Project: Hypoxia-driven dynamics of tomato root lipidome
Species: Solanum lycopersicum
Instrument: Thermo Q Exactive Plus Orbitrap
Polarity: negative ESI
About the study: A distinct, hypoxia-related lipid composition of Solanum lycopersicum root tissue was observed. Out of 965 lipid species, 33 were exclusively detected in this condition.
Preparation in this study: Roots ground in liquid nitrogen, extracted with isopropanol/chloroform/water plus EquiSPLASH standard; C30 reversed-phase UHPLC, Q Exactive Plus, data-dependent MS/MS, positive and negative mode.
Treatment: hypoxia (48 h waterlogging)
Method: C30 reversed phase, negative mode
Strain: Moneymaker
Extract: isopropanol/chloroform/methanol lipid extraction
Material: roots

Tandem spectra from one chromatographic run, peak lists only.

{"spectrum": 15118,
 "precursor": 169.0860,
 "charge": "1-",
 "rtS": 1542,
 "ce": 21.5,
 "ions": [[71.0486,10],[97.0638,5],[123.0803,4],[125.0594,11],[125.0958,100],[126.0986,3],[141.0914,4],[169.0861,48]]}

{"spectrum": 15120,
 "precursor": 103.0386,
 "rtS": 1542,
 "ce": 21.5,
 "ions": [[57.0331,100],[59.0120,7],[59.0487,28],[100.9242,9],[103.0386,29]]}

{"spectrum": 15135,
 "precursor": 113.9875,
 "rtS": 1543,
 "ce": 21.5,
 "ions": [[57.0331,5],[59.0487,6],[68.9942,100],[69.9976,84],[70.0285,2],[97.9297,8],[113.9875,12]]}

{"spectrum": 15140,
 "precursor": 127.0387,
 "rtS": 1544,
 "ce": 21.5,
 "ions": [[52.7970,26],[71.1863,96],[71.7723,22],[77.6347,23],[83.0487,100],[127.0389,73]]}

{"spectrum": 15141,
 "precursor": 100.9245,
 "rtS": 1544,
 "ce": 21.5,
 "ions": [[71.0768,6],[71.0811,6],[100.9246,100]]}

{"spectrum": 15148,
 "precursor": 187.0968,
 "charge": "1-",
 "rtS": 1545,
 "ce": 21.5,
 "ions": [[84.9376,1],[97.0647,1],[99.9242,3],[115.9198,2],[116.9268,2],[125.0959,50],[126.0992,2],[129.9346,1],[141.1277,1],[142.8970,7],[143.0701,2],[143.1063,2],[143.8979,10],[158.8923,13],[159.8928,15],[165.9094,1],[169.0861,1],[187.0968,100]]}

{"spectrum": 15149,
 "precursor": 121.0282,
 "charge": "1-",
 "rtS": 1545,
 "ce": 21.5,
 "ions": [[53.0139,2],[94.0281,4],[121.0281,100]]}

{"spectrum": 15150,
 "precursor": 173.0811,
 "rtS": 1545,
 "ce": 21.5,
 "ions": [[59.0122,8],[99.9241,3],[111.0802,55],[127.1112,6],[129.0547,4],[129.0913,5],[129.8777,5],[138.0346,3],[173.0810,100]]}

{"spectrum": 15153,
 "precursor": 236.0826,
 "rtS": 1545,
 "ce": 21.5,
 "ions": [[87.9238,18],[91.9301,25],[103.9191,39],[107.0818,7],[107.9250,9],[119.0113,7],[145.9297,11],[161.0917,6],[161.8937,9],[168.9065,7],[174.0090,20],[176.0242,85],[178.0402,100],[203.9405,10],[236.0837,16]]}

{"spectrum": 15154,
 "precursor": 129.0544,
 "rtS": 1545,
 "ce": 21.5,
 "ions": [[71.0282,24],[85.0279,100],[106.9549,29],[110.8791,27],[129.0544,57]]}

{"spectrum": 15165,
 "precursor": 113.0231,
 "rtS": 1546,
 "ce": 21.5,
 "ions": [[59.0488,2],[68.9942,100]]}

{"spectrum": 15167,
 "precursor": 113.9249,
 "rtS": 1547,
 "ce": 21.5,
 "ions": [[52.9969,2],[57.0330,2],[59.0486,4],[68.9942,100],[69.9976,90],[70.9245,9],[74.9790,2],[97.9297,5],[113.9249,43]]}

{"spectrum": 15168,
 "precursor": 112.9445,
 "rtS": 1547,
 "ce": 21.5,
 "ions": [[57.0331,1],[59.0487,2],[68.9942,100]]}

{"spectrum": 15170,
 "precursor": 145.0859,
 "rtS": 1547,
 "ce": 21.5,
 "ions": [[64.0814,1],[68.9825,2],[69.9833,16],[69.9874,3],[83.0487,14],[90.9463,2],[99.0799,10],[99.9245,9],[100.9322,35],[101.0595,16],[101.9325,6],[115.9193,100],[116.9199,8],[116.9270,4],[145.0858,12]]}

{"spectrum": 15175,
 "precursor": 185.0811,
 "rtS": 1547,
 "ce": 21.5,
 "ions": [[71.0124,34],[90.9817,5],[97.0641,8],[113.0964,6],[123.0798,15],[125.0955,19],[138.8897,15],[139.8883,11],[140.8988,67],[141.0908,63],[141.9039,7],[156.8938,100],[185.0812,56]]}

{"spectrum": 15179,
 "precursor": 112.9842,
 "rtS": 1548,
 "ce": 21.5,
 "ions": [[59.0488,2],[68.9942,100],[112.9842,10]]}

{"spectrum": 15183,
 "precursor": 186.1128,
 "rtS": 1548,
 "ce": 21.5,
 "ions": [[59.0121,3],[84.9099,2],[99.9243,3],[125.0590,2],[125.0958,56],[126.0982,2],[127.8882,4],[139.8885,3],[141.9033,3],[142.8970,12],[158.8919,18],[166.8838,2],[169.0859,3],[186.1127,100]]}

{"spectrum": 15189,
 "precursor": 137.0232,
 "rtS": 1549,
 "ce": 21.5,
 "ions": [[93.0331,100],[95.1068,10],[108.0206,18],[137.0233,95]]}

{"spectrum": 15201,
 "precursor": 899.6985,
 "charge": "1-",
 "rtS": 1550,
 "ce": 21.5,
 "ions": [[70.8857,100],[70.8900,50],[156.0428,33],[158.9753,40],[342.7250,26],[410.3884,33],[656.3426,31],[880.3702,37]]}

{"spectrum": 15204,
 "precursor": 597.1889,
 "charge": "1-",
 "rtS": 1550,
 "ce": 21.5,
 "ions": [[60.0306,4],[71.0152,20],[100.9321,16],[112.9839,12],[115.9195,39],[158.9744,100],[419.2024,5],[453.8664,5],[564.6993,5]]}

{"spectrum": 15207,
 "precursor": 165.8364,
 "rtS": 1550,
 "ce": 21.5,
 "ions": [[165.8364,100],[165.9781,20],[166.0133,8],[166.0497,27]]}

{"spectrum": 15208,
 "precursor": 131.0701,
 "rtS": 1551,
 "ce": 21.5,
 "ions": [[70.9269,17],[71.0817,57],[85.0644,44],[87.0437,100],[99.9242,36],[113.0229,17],[113.9248,75],[131.0702,75]]}

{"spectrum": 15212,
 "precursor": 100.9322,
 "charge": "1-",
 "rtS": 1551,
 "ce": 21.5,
 "ions": [[99.9243,38],[100.9246,44],[100.9322,100],[100.9442,17],[100.9666,1]]}

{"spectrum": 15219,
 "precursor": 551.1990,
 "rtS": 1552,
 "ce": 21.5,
 "ions": [[68.9941,8],[71.9356,1],[112.9842,100],[155.2006,1],[162.2013,1]]}

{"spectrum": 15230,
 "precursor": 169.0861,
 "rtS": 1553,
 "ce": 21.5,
 "ions": [[55.0172,3],[71.0486,9],[97.0645,8],[125.0594,7],[125.0959,100],[132.8659,3],[134.8639,4],[141.0909,3],[169.0859,41]]}

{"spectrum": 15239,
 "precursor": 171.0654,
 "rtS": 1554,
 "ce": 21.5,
 "ions": [[59.0120,10],[74.9603,10],[76.9558,20],[111.0802,15],[112.9840,32],[127.0751,100],[171.0654,71]]}

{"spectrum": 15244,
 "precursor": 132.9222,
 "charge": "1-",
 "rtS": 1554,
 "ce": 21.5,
 "ions": [[100.9321,7],[115.9193,100],[116.9198,4],[132.9222,17]]}

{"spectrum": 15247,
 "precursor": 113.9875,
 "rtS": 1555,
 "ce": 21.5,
 "ions": [[57.0331,3],[59.0486,4],[68.9942,100],[69.9976,83],[70.0282,3],[97.9298,6],[113.9874,14]]}

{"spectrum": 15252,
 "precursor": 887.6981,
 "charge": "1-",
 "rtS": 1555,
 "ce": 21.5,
 "ions": [[75.9044,74],[77.9530,70],[202.0943,100],[206.9365,98],[331.3392,87],[343.6519,94],[495.4917,88]]}

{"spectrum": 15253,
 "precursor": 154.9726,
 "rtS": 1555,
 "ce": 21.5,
 "ions": [[58.9899,12],[60.9856,26],[68.9943,15],[110.9828,6],[111.0437,6],[111.0803,9],[112.9842,100],[154.9737,6]]}

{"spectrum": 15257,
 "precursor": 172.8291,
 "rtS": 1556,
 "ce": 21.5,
 "ions": [[59.0123,10],[85.0282,4],[86.0489,4],[111.0802,93],[127.1113,6],[128.8792,4],[129.0910,8],[129.8781,11],[145.0337,5],[154.9458,6],[155.0705,4],[172.8297,100]]}

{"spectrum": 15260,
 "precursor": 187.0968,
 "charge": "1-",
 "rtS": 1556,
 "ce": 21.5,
 "ions": [[57.9741,2],[99.9242,4],[115.9198,2],[116.9275,1],[125.0959,50],[126.0991,4],[140.8866,1],[141.1268,2],[142.8972,9],[143.0705,3],[143.1064,1],[143.8976,12],[158.8920,13],[159.8928,20],[169.0860,3],[187.0968,100]]}

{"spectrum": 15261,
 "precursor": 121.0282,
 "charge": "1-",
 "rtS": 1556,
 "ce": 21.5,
 "ions": [[94.0281,3],[102.9730,2],[117.9665,2],[121.0282,100]]}

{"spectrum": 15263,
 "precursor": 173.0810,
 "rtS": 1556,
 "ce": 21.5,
 "ions": [[59.0123,6],[71.0126,2],[85.0646,2],[99.9243,4],[111.0801,54],[112.0836,2],[116.9268,3],[127.1113,2],[129.0535,3],[129.0909,4],[129.8781,16],[131.0816,2],[173.0810,100]]}

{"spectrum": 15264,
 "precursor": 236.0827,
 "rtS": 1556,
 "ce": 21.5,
 "ions": [[69.9857,6],[87.9237,12],[91.9298,25],[103.9187,44],[107.9248,11],[123.0712,7],[135.9926,8],[145.9296,11],[146.9374,8],[160.1744,7],[174.0084,23],[176.0242,74],[178.0401,100],[190.9276,10],[203.8635,8],[204.9399,11],[236.0827,18]]}

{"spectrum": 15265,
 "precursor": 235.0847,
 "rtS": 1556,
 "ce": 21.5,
 "ions": [[89.9244,11],[90.9318,66],[102.9320,32],[103.9187,36],[106.9270,17],[128.9838,28],[145.0157,100],[146.9589,69],[173.0106,32],[176.0251,21],[188.2292,12],[198.9459,12],[200.0537,12],[202.9397,31]]}

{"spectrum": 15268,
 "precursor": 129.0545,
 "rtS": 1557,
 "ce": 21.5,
 "ions": [[70.9784,71],[70.9826,34],[85.0281,100],[90.9593,17],[101.0228,25],[129.0542,37]]}

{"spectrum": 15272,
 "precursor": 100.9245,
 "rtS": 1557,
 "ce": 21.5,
 "ions": [[66.9770,3],[100.9245,100]]}

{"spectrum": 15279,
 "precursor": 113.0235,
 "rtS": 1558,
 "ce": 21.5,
 "ions": [[59.0487,1],[68.9942,100]]}

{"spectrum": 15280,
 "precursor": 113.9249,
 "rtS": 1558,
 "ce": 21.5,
 "ions": [[57.0328,2],[59.0486,5],[68.9942,100],[69.9976,90],[70.9247,10],[97.9298,6],[113.9249,40]]}

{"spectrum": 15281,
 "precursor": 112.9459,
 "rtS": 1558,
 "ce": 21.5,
 "ions": [[57.0331,1],[59.0487,2],[68.9942,100]]}

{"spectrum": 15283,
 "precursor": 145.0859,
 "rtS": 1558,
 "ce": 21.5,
 "ions": [[81.0329,2],[83.0488,16],[99.0802,13],[99.9243,5],[100.9322,39],[101.0594,20],[101.9321,2],[102.0339,3],[104.1251,2],[115.9194,100],[116.9194,12],[116.9269,5],[127.0379,2],[145.0858,15]]}

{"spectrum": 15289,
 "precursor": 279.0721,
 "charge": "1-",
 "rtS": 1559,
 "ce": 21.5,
 "ions": [[99.0074,34],[129.0181,100],[161.1969,33],[204.9398,34],[243.7925,31]]}

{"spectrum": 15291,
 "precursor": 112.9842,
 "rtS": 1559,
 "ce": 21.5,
 "ions": [[59.0488,1],[68.9942,100],[112.9842,9]]}

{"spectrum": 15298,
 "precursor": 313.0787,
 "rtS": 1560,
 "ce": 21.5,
 "ions": [[59.0747,1],[71.0800,7],[71.9364,1],[75.0072,42],[91.0206,100],[104.9265,2],[163.8396,2],[218.8839,1],[255.2326,7],[268.8670,2],[269.9615,2],[297.0473,6]]}

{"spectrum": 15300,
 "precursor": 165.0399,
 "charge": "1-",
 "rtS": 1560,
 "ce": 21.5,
 "ions": [[64.9939,3],[74.9894,3],[93.0328,4],[96.9585,5],[121.0281,25],[121.0645,8],[149.0084,100],[165.0397,68]]}

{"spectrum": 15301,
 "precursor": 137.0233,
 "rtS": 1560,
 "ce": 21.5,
 "ions": [[55.9711,13],[93.0331,100],[108.0207,18],[108.8984,17],[137.0233,99]]}

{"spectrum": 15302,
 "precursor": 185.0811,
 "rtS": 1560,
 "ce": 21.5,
 "ions": [[69.9168,4],[86.8972,4],[104.8839,4],[113.0955,5],[123.0799,8],[125.0958,19],[138.8893,13],[139.8883,6],[140.8985,60],[141.0909,56],[141.9043,8],[156.8936,100],[167.0707,4],[185.0813,38]]}

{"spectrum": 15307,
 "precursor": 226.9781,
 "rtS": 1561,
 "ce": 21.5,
 "ions": [[68.9942,7],[112.9842,100],[115.9192,2],[158.9746,3]]}

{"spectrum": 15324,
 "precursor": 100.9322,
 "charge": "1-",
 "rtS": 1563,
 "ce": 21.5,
 "ions": [[63.9769,1],[100.9321,100]]}

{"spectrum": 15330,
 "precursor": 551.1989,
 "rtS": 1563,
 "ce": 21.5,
 "ions": [[68.9942,10],[69.9278,12],[112.9842,100],[273.7767,1]]}
